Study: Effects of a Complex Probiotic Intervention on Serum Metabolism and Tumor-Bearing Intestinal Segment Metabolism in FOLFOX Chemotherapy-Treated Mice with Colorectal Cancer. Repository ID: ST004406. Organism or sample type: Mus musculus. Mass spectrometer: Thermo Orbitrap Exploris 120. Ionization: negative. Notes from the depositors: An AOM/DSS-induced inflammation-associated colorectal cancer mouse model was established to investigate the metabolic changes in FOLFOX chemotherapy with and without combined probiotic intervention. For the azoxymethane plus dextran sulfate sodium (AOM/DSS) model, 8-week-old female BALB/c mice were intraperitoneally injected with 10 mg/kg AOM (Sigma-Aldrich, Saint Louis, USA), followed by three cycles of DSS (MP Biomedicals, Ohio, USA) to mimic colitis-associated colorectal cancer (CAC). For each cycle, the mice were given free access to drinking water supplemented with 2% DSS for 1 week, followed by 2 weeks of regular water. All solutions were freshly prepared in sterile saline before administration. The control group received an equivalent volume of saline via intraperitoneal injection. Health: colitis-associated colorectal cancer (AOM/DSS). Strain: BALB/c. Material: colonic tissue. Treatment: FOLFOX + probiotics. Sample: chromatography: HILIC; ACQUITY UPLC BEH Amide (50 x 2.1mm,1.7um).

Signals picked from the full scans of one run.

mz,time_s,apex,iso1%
217.976,12,9.1e5,-
541.318,12,3.2e5,-
563.279,13,1.2e6,-
188.985,13,6.2e5,-
381.027,13,5.2e5,-
378.155,13,4.4e5,-
410.160,14,1.3e6,-
252.072,14,1.0e6,-
353.214,14,1.0e6,-
307.157,14,8.6e5,-
183.004,14,6.6e5,-
364.996,14,6.4e5,-
509.329,14,4.3e5,-
323.167,15,1.5e6,-
250.144,15,9.7e5,-
299.147,15,9.6e5,-
426.134,15,9.6e5,-
483.314,15,7.4e5,-
269.045,15,3.3e5,-
399.183,15,1.1e6,-
253.143,15,7.8e5,-
203.001,16,1.1e6,-
497.292,16,1.0e6,-
537.286,16,6.4e5,-
100.933,16,3.1e5,-
233.011,17,1.2e6,-
513.287,17,1.2e6,-
137.986,17,3.6e5,-
515.302,17,1.4e6,-
276.028,17,1.3e6,-
787.508,18,1.1e6,-
334.282,19,1.4e6,-
637.513,19,1.3e6,-
75.808,19,1.3e6,-
578.346,19,1.0e6,-
786.503,19,9.3e5,-
213.185,19,8.7e5,-
606.376,19,8.2e5,-
740.519,19,1.1e6,-
768.547,19,7.2e5,-
1062.805,20,1.2e6,-
1038.806,20,1.1e6,59
1014.806,20,7.6e5,-
714.506,20,7.3e5,-
847.580,20,6.8e5,-
1061.796,20,6.4e5,-
716.519,20,6.1e5,-
871.580,20,6.0e5,-
175.051,20,2.6e5,-
421.258,21,1.5e6,-
1040.820,21,1.1e6,38
379.224,21,1.0e6,-
409.234,21,8.1e5,-
1064.819,21,7.6e5,-
1036.790,21,7.1e5,-
377.209,21,6.9e5,-
1012.791,21,6.3e5,-
427.250,21,5.0e5,-
206.081,21,4.4e5,-
88.040,21,3.7e5,-
413.266,21,2.8e5,-
484.259,21,2.6e5,-
423.219,21,1.1e6,-
160.040,21,1.0e6,-
283.283,21,9.4e5,-
365.266,21,8.8e5,-
343.264,21,6.2e5,-
154.036,21,6.1e5,-
401.209,21,6.1e5,-
279.205,21,5.8e5,-
134.894,21,4.3e5,-
283.056,21,3.4e5,-
379.250,22,1.5e6,32
412.209,22,1.1e6,-
388.209,22,9.4e5,-
317.248,22,7.6e5,-
629.453,22,7.3e5,-
255.254,22,7.1e5,-
653.453,22,7.0e5,-
269.044,22,6.0e5,-
263.022,22,4.4e5,-
425.208,22,4.4e5,-
366.224,22,4.3e5,-
645.426,22,3.9e5,-
345.280,22,3.7e5,-
100.933,22,3.6e5,-
215.001,22,3.4e5,-
825.554,22,3.0e5,-
117.928,22,2.6e5,-
512.474,23,1.3e6,-
428.182,23,1.2e6,-
220.060,23,1.2e6,-
518.273,23,1.2e6,-
459.257,23,9.6e5,-
242.220,23,8.5e5,-
133.991,23,8.2e5,-
353.208,23,7.6e5,-
181.994,23,6.6e5,-
137.010,23,6.3e5,-
156.004,23,5.4e5,-
